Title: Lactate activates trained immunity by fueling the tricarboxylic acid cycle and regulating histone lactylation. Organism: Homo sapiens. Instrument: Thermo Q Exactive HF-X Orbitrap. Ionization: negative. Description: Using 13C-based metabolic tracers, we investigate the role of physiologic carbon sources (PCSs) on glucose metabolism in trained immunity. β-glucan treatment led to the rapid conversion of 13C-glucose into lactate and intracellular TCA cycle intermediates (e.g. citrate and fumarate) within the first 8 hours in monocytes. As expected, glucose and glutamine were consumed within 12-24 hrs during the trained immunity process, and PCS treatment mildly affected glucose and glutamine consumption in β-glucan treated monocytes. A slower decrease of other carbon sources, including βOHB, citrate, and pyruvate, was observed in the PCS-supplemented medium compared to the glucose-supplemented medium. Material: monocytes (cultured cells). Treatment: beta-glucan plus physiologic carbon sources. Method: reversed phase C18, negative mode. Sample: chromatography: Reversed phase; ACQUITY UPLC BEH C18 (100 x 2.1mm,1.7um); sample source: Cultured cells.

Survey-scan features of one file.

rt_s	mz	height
546	797.422	1.2e4
547	79.808	2.4e5
547	455.202	2.0e5
547	355.204	1.8e5
547	377.186	1.8e5
547	301.217	1.4e5
547	363.235	1.2e5
547	79.809	7.7e4
547	80.059	5.6e4
547	729.434	3.4e4
547	362.238	3.0e4
547	729.482	2.8e4
547	445.174	2.5e4
547	320.240	2.5e4
547	402.150	2.4e4
547	431.241	1.8e4
547	80.060	1.7e4
547	633.493	1.4e4
547	257.227	1.4e4
547	743.497	1.4e4
547	677.501	1.4e4
547	513.160	1.4e4
547	397.205	1.3e4
547	96.805	1.1e4
547	79.808	2.5e5
547	404.205	1.5e5
547	651.503	1.2e5
547	639.464	7.7e4
547	523.189	5.6e4
547	179.108	3.3e4
547	417.228	3.0e4
547	318.840	2.2e4
547	419.153	1.9e4
548	591.177	1.7e4
548	172.098	1.3e4
548	317.180	1.1e4
548	477.184	2.3e4
548	545.171	1.5e4
549	221.947	1.3e4
549	365.231	1.5e4
